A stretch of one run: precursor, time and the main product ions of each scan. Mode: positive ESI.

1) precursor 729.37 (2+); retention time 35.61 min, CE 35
mz,intensity
490.97,24
591.78,16
655.59,14
665.61,20
669.03,13
679.98,18
683.02,24
684.44,13
685.78,19
693.10,21
697.88,15
701.61,20
706.80,24
710.42,33
711.26,100
712.10,22
713.96,21
720.44,40
810.53,40
856.36,18
980.58,53
1084.58,18

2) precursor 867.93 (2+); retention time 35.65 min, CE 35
mz,intensity
262.15,23
377.30,37
476.39,18
547.41,62
660.57,30
662.46,14
679.36,13
737.05,80
773.52,26
849.69,12
850.68,14
888.61,15
962.50,17
1056.75,100
1170.83,29
1171.63,17
1188.59,27
1259.80,13
1341.79,42
1358.67,42
1472.88,14
1473.68,17

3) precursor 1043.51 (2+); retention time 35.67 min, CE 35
mz,intensity
875.56,41
876.59,17
893.55,97
894.69,7
974.51,7
975.53,5
992.71,6
998.00,6
1007.49,12
1012.27,5
1015.71,5
1025.26,9
1025.96,51
1026.74,15
1061.55,8
1076.54,5
1094.60,8
1175.56,32
1176.64,28
1193.61,100
1194.73,6
1680.73,11

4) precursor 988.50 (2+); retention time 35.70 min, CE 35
mz,intensity
641.47,2
709.50,3
810.50,3
811.59,1
853.46,2
880.00,5
880.66,1
888.80,100
923.54,8
924.49,2
942.89,1
965.84,2
966.83,2
970.44,3
971.37,4
1022.62,3
1035.61,2
1036.61,1
1054.02,1
1135.75,2
1136.76,1
1250.92,2

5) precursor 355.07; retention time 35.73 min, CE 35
mz,intensity
266.93,100
269.07,2
284.92,18
309.04,1
326.23,2
327.20,2
336.18,3
337.08,8
338.28,2
339.19,4
354.95,1

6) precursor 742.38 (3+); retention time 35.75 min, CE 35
mz,intensity
331.27,11
357.34,22
592.03,13
600.20,31
613.46,11
677.56,12
681.46,15
697.68,13
703.87,28
707.60,12
711.13,24
714.48,10
720.17,38
723.70,52
724.55,100
725.51,38
733.16,18
1012.48,10
1038.70,52
1039.70,34
1125.61,23
1126.64,12

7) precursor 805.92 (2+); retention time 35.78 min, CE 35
mz,intensity
357.29,41
367.20,7
395.23,8
413.24,4
470.40,18
555.30,6
569.47,5
573.39,8
599.93,33
685.00,6
788.19,5
953.44,7
1012.62,4
1024.38,12
1038.64,100
1123.44,27
1141.53,16
1181.73,4
1198.73,94
1236.57,26
1254.65,43
1368.82,5

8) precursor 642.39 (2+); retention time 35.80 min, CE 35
mz,intensity
357.30,100
358.39,99
382.30,16
469.01,21
502.43,20
533.61,35
555.22,19
565.49,21
582.76,21
584.06,17
601.38,35
611.68,25
612.96,18
619.96,23
623.39,47
624.31,96
625.28,20
627.14,15
632.54,95
633.56,21
683.43,20
842.64,17

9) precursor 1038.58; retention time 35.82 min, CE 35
mz,intensity
328.25,19
357.26,29
381.09,7
399.17,9
424.17,6
452.23,22
470.30,57
480.28,11
541.27,17
551.24,21
565.32,9
569.29,100
583.37,7
593.35,17
637.44,8
654.52,28
664.46,29
682.42,63
711.51,26
779.56,12
826.59,35
1020.70,11

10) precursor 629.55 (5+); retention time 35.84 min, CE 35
mz,intensity
366.97,4
550.14,8
555.98,3
573.88,6
603.80,6
607.26,100
611.56,5
612.31,4
620.10,3
675.20,12
708.36,8
709.29,3
713.78,6
718.13,3
730.06,4
734.43,14
735.10,4
754.29,5
758.84,52
765.00,24
778.28,8
821.53,7

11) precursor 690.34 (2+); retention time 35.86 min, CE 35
mz,intensity
276.25,7
390.41,15
412.35,6
447.29,31
481.30,5
498.70,7
627.22,7
628.55,16
629.46,5
633.41,6
637.36,8
638.55,5
645.36,6
646.43,15
653.55,5
654.63,13
655.44,59
661.72,5
671.54,59
672.49,100
673.44,66
681.01,7

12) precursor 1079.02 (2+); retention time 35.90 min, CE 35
mz,intensity
893.50,4
946.62,11
947.54,3
964.55,76
989.27,4
1007.66,4
1032.86,4
1034.66,5
1035.56,3
1041.61,8
1060.94,13
1061.75,14
1063.78,5
1175.56,21
1176.62,12
1192.95,8
1193.56,100
1264.55,5
1453.64,4
1662.85,6
1680.90,14
1880.88,5

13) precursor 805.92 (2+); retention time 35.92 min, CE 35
mz,intensity
357.31,41
367.34,7
395.29,6
470.44,22
545.28,4
555.24,7
573.24,8
599.99,33
684.97,5
711.57,4
787.73,6
788.53,4
953.50,5
1024.57,11
1038.68,100
1123.46,23
1141.66,13
1181.72,4
1198.71,94
1236.51,29
1254.77,39
1368.76,4

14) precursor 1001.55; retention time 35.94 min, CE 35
mz,intensity
510.32,9
528.27,8
553.41,7
624.48,11
640.35,7
642.54,8
735.57,9
736.42,25
752.73,8
753.46,44
754.43,20
759.47,8
771.50,22
795.53,15
848.62,14
849.53,44
866.52,100
867.54,33
884.53,46
965.60,12
983.58,24
984.61,11

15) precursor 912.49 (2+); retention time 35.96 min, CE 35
mz,intensity
378.13,5
560.21,9
629.38,5
647.33,8
699.49,11
724.23,8
742.37,5
760.51,8
780.84,8
836.57,7
894.56,12
1028.69,5
1029.63,5
1046.67,100
1047.69,39
1125.69,6
1159.72,8
1160.74,5
1246.88,10
1333.79,18
1334.84,11
1446.89,5

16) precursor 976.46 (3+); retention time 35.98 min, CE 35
mz,intensity
449.38,21
770.38,14
805.44,25
890.90,24
914.15,20
915.09,29
944.84,15
948.65,26
954.25,22
958.38,36
1053.42,15
1062.08,38
1097.78,16
1147.52,24
1231.08,21
1231.86,20
1240.15,100
1240.95,18
1266.78,15
1275.85,50
1356.00,31
1391.12,18

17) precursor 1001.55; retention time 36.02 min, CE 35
mz,intensity
357.26,8
510.31,10
528.22,7
553.39,8
624.46,12
642.46,9
735.56,11
736.42,27
753.35,59
754.42,22
759.51,11
771.48,25
795.43,19
848.59,16
849.51,40
865.95,8
866.56,100
867.53,34
884.53,48
965.66,13
983.56,27
984.65,14

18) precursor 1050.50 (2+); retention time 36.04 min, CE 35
mz,intensity
671.50,3
802.45,3
889.53,19
893.46,6
907.52,96
922.94,3
931.87,7
989.27,6
998.21,5
1005.78,6
1006.78,9
1032.08,6
1032.93,22
1094.60,5
1175.57,26
1176.59,20
1193.60,100
1194.63,4
1207.64,4
1581.64,3
1662.88,4
1680.85,14

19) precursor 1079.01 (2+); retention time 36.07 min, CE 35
mz,intensity
795.50,5
893.54,5
932.32,11
946.64,9
950.71,4
963.99,11
964.67,57
1017.41,3
1026.15,5
1034.47,7
1041.51,8
1052.97,4
1056.71,3
1060.63,20
1061.55,31
1063.73,5
1175.57,22
1176.62,11
1193.58,100
1264.70,4
1680.76,9
1881.01,3

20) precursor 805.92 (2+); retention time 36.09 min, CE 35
mz,intensity
357.29,41
367.27,8
385.21,4
395.28,6
470.35,22
555.29,6
569.39,4
573.19,6
599.93,35
684.81,5
711.55,5
787.37,6
788.39,10
953.51,6
1012.58,4
1024.45,11
1038.63,100
1123.55,24
1141.77,11
1198.70,93
1236.49,27
1254.66,45

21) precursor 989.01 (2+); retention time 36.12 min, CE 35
mz,intensity
605.95,2
709.45,4
711.96,3
724.58,3
741.55,30
792.16,3
810.59,5
854.68,10
880.12,7
888.79,100
923.44,7
939.71,3
952.65,3
953.66,7
970.68,6
971.64,3
1022.47,2
1024.61,7
1095.78,8
1123.39,3
1210.88,3
1422.82,4

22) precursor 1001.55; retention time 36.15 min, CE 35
mz,intensity
357.23,7
510.35,7
553.17,10
624.40,10
642.36,7
735.62,8
736.42,24
752.80,10
753.47,37
754.40,21
759.42,7
771.40,27
795.38,18
848.49,12
849.49,49
866.49,100
867.48,32
884.51,44
965.51,12
983.04,10
983.84,19
984.68,8

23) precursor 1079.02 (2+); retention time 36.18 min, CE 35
mz,intensity
795.60,3
893.44,4
932.37,3
946.67,6
964.58,69
989.32,4
997.89,3
1007.57,4
1034.50,2
1041.55,7
1060.40,5
1061.02,7
1061.69,12
1063.68,4
1150.69,3
1175.55,15
1176.66,9
1193.60,100
1264.62,5
1453.60,3
1680.85,12
1880.96,5

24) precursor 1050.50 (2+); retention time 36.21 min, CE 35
mz,intensity
802.57,4
841.18,4
889.56,13
890.58,5
893.26,5
907.52,91
908.70,3
932.16,7
988.90,6
997.96,4
1006.74,11
1007.69,4
1032.25,6
1033.05,20
1093.64,5
1094.60,4
1175.71,20
1176.76,13
1193.58,100
1207.61,5
1662.69,3
1680.75,13

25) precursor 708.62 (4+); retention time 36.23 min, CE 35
mz,intensity
423.24,15
522.41,100
523.40,16
535.36,18
562.46,15
576.13,15
584.93,16
641.33,13
645.48,25
677.12,37
686.41,14
688.67,17
690.27,49
691.34,50
699.28,18
740.55,34
776.25,38
832.62,28
882.16,23
895.89,32
956.70,16
968.12,16

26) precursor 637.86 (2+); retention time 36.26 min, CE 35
mz,intensity
326.22,9
397.11,11
423.30,9
425.32,13
506.34,10
522.26,17
523.39,10
524.75,24
541.10,10
574.43,13
588.31,43
591.16,12
593.15,12
609.28,10
616.01,18
619.21,65
620.22,31
629.40,9
687.59,81
850.69,100
949.65,39
1048.66,17

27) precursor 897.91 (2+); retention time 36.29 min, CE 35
mz,intensity
447.39,18
633.49,12
669.44,4
690.49,35
759.56,5
774.37,9
777.52,100
798.54,12
831.04,14
869.48,11
872.54,7
879.50,6
880.23,29
982.49,6
1000.52,44
1003.65,12
1018.51,16
1087.57,11
1105.48,8
1144.67,5
1330.66,15
1348.60,10

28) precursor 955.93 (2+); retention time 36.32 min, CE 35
mz,intensity
419.36,2
690.54,1
749.48,3
761.45,2
777.49,2
881.24,10
890.18,100
891.36,1
896.03,1
938.51,1
1000.46,2
1018.50,1
1030.44,3
1348.58,1
1360.60,2
1778.26,1
1778.93,18
1779.94,8
1790.88,2
1791.97,1

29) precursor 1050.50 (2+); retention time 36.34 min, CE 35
mz,intensity
802.39,3
841.14,4
889.60,12
890.69,7
893.44,4
907.55,100
923.02,3
988.93,5
989.69,3
997.96,6
1006.74,8
1007.71,3
1031.98,6
1032.86,16
1033.60,7
1175.68,20
1176.64,14
1193.57,99
1207.57,5
1581.73,3
1662.84,3
1680.91,12

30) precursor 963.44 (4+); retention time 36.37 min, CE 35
mz,intensity
458.06,18
459.10,18
572.40,23
591.31,19
618.76,26
619.58,29
659.25,20
668.41,23
669.36,27
686.17,30
687.17,64
703.62,26
704.35,60
800.62,19
817.57,18
847.37,26
848.52,53
943.11,18
945.35,48
946.45,100
1016.40,22
1135.44,20

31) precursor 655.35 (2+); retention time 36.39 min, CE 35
mz,intensity
258.21,52
276.16,24
541.02,15
554.52,32
622.48,15
632.46,63
633.13,23
636.50,52
637.37,46
638.27,16
645.73,23
646.65,37
888.33,22
920.86,16
921.57,100
1006.67,19
1016.67,40
1034.63,99
1035.56,17
1145.61,27
1163.66,94
1181.83,21

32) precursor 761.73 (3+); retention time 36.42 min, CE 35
mz,intensity
596.64,19
605.56,27
652.93,12
653.54,15
662.16,11
719.59,10
741.32,14
744.52,21
750.06,63
750.67,24
947.66,8
961.55,49
962.66,12
1003.56,12
1004.26,16
1012.56,15
1013.20,9
1052.15,9
1060.42,36
1061.17,10
1069.36,100
1074.72,16

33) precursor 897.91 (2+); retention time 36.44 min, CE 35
mz,intensity
447.34,24
633.52,13
690.48,38
691.53,9
774.40,8
777.58,100
778.62,28
798.46,7
831.26,15
869.57,6
872.56,8
880.07,17
880.72,20
1000.55,42
1001.58,14
1003.74,11
1018.49,16
1087.51,11
1105.50,7
1330.55,13
1331.61,7
1348.57,12

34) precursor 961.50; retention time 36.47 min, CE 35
mz,intensity
458.24,33
504.32,26
526.43,21
554.36,29
570.19,32
571.43,44
572.31,37
589.25,34
617.50,64
639.30,21
657.40,31
667.44,52
684.62,50
685.47,86
702.49,100
798.25,67
815.38,35
846.54,89
860.64,31
894.04,41
943.50,35
944.61,47

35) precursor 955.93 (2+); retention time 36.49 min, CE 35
mz,intensity
387.42,4
447.37,4
690.51,8
749.51,5
777.50,15
881.00,11
881.67,6
889.00,7
889.97,100
890.64,38
937.74,6
938.57,9
939.41,4
1030.61,4
1116.62,6
1134.55,4
1163.70,4
1360.62,3
1450.78,3
1464.70,4
1778.94,27
1780.02,8

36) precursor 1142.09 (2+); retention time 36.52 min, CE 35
mz,intensity
617.66,28
846.59,27
910.22,38
947.00,33
947.69,20
956.24,22
969.90,42
1003.81,24
1012.46,20
1029.46,53
1105.76,19
1106.65,20
1123.65,75
1124.73,100
1311.07,23
1437.83,41
1438.88,35
1666.69,25
1668.01,21
1801.93,33
1818.97,81
1820.04,51

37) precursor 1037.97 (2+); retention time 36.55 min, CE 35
mz,intensity
562.34,7
732.44,6
830.42,6
925.44,11
943.41,19
944.55,100
945.63,22
981.68,9
1012.57,11
1020.03,20
1020.66,18
1095.45,9
1096.63,10
1113.53,19
1114.60,6
1131.54,14
1132.65,48
1133.70,11
1245.74,12
1417.74,17
1418.77,5
1831.79,7

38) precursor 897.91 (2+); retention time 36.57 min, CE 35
mz,intensity
447.38,24
633.49,13
690.49,38
691.57,8
774.44,7
777.52,100
778.49,27
798.47,8
831.40,8
869.52,7
872.57,6
880.00,18
880.72,20
887.42,8
1000.52,42
1001.52,13
1003.66,12
1018.51,15
1087.49,11
1105.58,8
1330.62,14
1348.61,10

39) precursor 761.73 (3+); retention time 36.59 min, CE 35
mz,intensity
596.53,35
605.53,34
639.27,23
644.48,23
652.94,35
653.61,25
662.15,26
743.43,30
744.37,42
749.99,100
750.70,41
956.11,21
961.58,76
1004.35,28
1012.45,24
1013.10,27
1051.73,21
1060.18,35
1060.97,37
1069.06,63
1069.67,92
1074.69,22

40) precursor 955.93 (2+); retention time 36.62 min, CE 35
mz,intensity
387.33,4
447.44,4
690.51,6
749.48,3
777.52,16
778.56,3
881.27,11
889.60,21
890.27,100
891.46,4
938.01,7
938.80,8
1003.64,5
1030.56,3
1116.52,6
1117.60,3
1134.53,4
1163.79,4
1360.54,3
1450.79,4
1778.93,16
1779.98,8

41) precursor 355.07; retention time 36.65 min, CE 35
mz,intensity
267.01,100
268.96,2
284.43,3
285.09,16
327.14,1
336.33,3
337.17,6
338.47,1
339.23,4

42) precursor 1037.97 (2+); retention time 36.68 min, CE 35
mz,intensity
732.47,6
826.75,6
830.30,6
925.53,10
943.49,17
944.54,100
945.56,19
981.66,7
1012.55,11
1020.08,23
1020.70,15
1095.55,11
1096.61,10
1113.50,16
1131.73,17
1132.71,47
1133.80,10
1245.71,13
1360.70,7
1417.77,16
1564.87,6
1831.84,7

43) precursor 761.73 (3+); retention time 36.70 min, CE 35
mz,intensity
596.40,21
597.19,19
605.36,21
639.31,14
644.45,29
653.15,34
662.06,18
719.53,19
743.43,28
744.51,42
750.21,100
846.48,15
947.39,16
956.29,14
961.64,55
962.72,16
1012.44,25
1051.82,16
1060.68,55
1069.02,59
1069.69,67
1074.62,18

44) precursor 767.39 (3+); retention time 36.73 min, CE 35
mz,intensity
596.45,10
597.16,14
605.68,21
644.33,12
653.61,18
662.18,18
711.02,10
719.71,16
749.44,35
750.34,12
754.99,19
755.75,55
976.83,13
977.64,29
978.61,10
1021.07,13
1060.54,9
1068.48,23
1069.30,31
1077.51,100
1078.18,33
1090.72,9

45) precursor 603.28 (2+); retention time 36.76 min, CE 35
mz,intensity
199.17,1
216.18,12
264.08,8
292.07,12
388.42,2
441.57,1
457.82,8
558.19,1
569.14,2
584.50,4
585.47,6
593.57,3
594.54,18
716.68,1
817.56,2
896.63,3
912.56,1
914.56,100
915.45,2
1059.52,2

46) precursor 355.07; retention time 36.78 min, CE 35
mz,intensity
267.04,100
269.15,2
284.50,5
285.14,14
327.07,2
336.29,2
337.05,8
339.09,4

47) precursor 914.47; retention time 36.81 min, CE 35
mz,intensity
423.33,20
441.39,21
474.33,29
552.37,15
569.41,14
576.47,15
586.38,36
593.47,19
603.40,32
621.43,56
716.49,38
733.33,14
740.43,17
750.37,33
768.43,50
786.51,15
799.59,17
827.49,15
878.55,17
895.94,33
896.69,100
897.73,21

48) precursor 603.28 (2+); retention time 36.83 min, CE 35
mz,intensity
215.57,2
216.23,10
264.11,10
292.06,12
387.38,4
388.30,4
389.26,2
457.77,10
557.17,2
569.58,2
575.32,2
584.53,8
585.45,18
586.23,4
592.45,2
593.54,2
594.53,23
765.42,2
817.42,2
896.72,2
914.58,100
1059.56,3

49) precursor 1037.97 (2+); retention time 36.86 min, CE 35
mz,intensity
569.46,8
682.36,6
826.68,8
924.97,13
925.68,9
943.51,20
944.57,100
945.55,18
981.68,8
1012.55,13
1020.02,29
1020.72,19
1095.49,9
1096.63,12
1113.53,17
1114.56,8
1131.58,16
1132.65,54
1133.80,10
1245.76,13
1417.79,16
1418.92,7

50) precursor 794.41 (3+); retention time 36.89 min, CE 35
mz,intensity
536.06,6
661.69,4
670.67,21
688.02,20
694.00,64
725.70,9
731.69,29
734.78,8
740.61,3
769.96,3
776.60,3
834.77,3
878.07,4
914.32,6
991.86,3
1031.44,24
1040.38,100
1042.56,6
1070.67,9
1087.75,3
1096.95,23
1339.88,5

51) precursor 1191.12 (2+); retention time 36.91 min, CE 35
mz,intensity
523.32,3
612.33,7
740.54,11
967.41,6
1009.73,5
1031.55,4
1040.43,33
1070.68,11
1071.70,3
1097.02,6
1150.22,5
1150.85,6
1159.53,100
1171.82,4
1173.59,3
1321.92,3
1339.87,45
1340.86,18
1467.92,5
1538.95,7
1540.06,3
1755.08,3

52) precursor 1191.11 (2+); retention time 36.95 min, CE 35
mz,intensity
523.26,3
612.33,6
740.51,11
967.08,4
1009.71,5
1031.53,5
1040.40,33
1070.68,11
1071.87,3
1096.80,4
1097.45,3
1150.53,9
1159.50,100
1171.66,3
1172.68,3
1173.62,2
1321.88,4
1339.80,46
1340.92,17
1467.87,5
1538.93,7
1540.07,3

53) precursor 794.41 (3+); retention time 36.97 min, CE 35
mz,intensity
303.04,3
535.94,6
670.56,19
671.22,3
688.02,19
693.98,67
725.65,7
731.65,30
734.50,5
740.46,4
770.21,3
775.73,3
776.48,4
878.24,7
914.35,6
1031.45,23
1040.37,100
1042.47,6
1060.74,4
1070.73,9
1096.89,23
1339.83,4

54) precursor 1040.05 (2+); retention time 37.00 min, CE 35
mz,intensity
594.46,7
612.41,11
740.50,35
741.52,7
944.71,9
945.64,9
946.59,12
947.60,8
958.38,10
967.30,33
995.64,12
996.60,8
1009.68,19
1021.87,19
1022.75,10
1070.69,14
1193.65,8
1321.81,10
1339.76,100
1340.82,41
1467.95,7
1539.04,8

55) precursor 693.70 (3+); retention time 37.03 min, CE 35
mz,intensity
536.10,100
612.40,21
661.62,30
670.74,31
675.27,51
676.11,50
679.41,24
681.94,24
740.71,22
770.28,24
834.82,26
844.48,30
869.39,36
878.09,61
878.75,54
963.41,38
991.89,63
1009.68,59
1010.72,22
1070.67,69
1071.79,28
1339.75,30

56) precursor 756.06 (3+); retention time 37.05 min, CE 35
mz,intensity
587.71,25
596.65,24
639.33,57
653.64,26
702.22,24
733.64,29
735.47,30
737.75,81
738.44,46
739.35,46
741.77,25
744.54,100
745.31,29
846.66,24
881.94,32
961.57,84
962.59,35
995.28,47
1004.08,75
1020.48,36
1051.94,43
1060.86,85

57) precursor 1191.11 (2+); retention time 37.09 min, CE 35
mz,intensity
612.36,7
740.52,8
967.15,3
1009.77,5
1031.23,3
1040.47,35
1070.67,12
1071.82,4
1096.98,6
1150.20,5
1150.91,5
1159.52,100
1171.68,3
1172.91,4
1173.83,3
1321.92,4
1339.87,45
1340.94,14
1467.95,3
1538.91,7
1540.02,3
1755.11,3

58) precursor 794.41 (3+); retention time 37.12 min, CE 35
mz,intensity
535.90,4
661.50,5
670.38,13
687.92,18
693.93,67
725.71,5
731.71,31
734.84,6
740.70,4
770.22,4
775.79,10
776.58,8
777.45,3
782.62,4
878.26,7
914.25,6
1031.41,18
1040.36,100
1042.26,8
1070.72,9
1096.97,20
1339.99,4

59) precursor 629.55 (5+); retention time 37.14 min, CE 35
mz,intensity
423.31,7
514.46,8
549.06,9
549.87,8
569.35,7
573.82,8
598.14,17
603.41,9
607.27,100
610.94,16
611.72,13
612.48,10
620.07,18
675.15,18
708.39,23
718.34,8
734.51,27
758.83,60
764.63,19
765.35,9
821.49,13
1012.00,7

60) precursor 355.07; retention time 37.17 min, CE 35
mz,intensity
267.01,100
269.04,2
284.86,17
309.05,1
327.06,1
336.44,2
337.17,6
339.16,4

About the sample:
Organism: Homo sapiens
Instrument: Thermo LTQ XL
Preparation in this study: Sweat pooled, frozen, lyophilized; SDS-PAGE in 2 gels (175 ug peptides or 2 ug protein), slices excised, in-gel digested, reversed-phase nanoLC-MS/MS (Easy-Spray PepMap) on LTQ XL.
Sample: method: gel loaded with 2ug_Protein; material: sweat; treatment: exercise on treadmill; fraction: gel slice L
Dataset: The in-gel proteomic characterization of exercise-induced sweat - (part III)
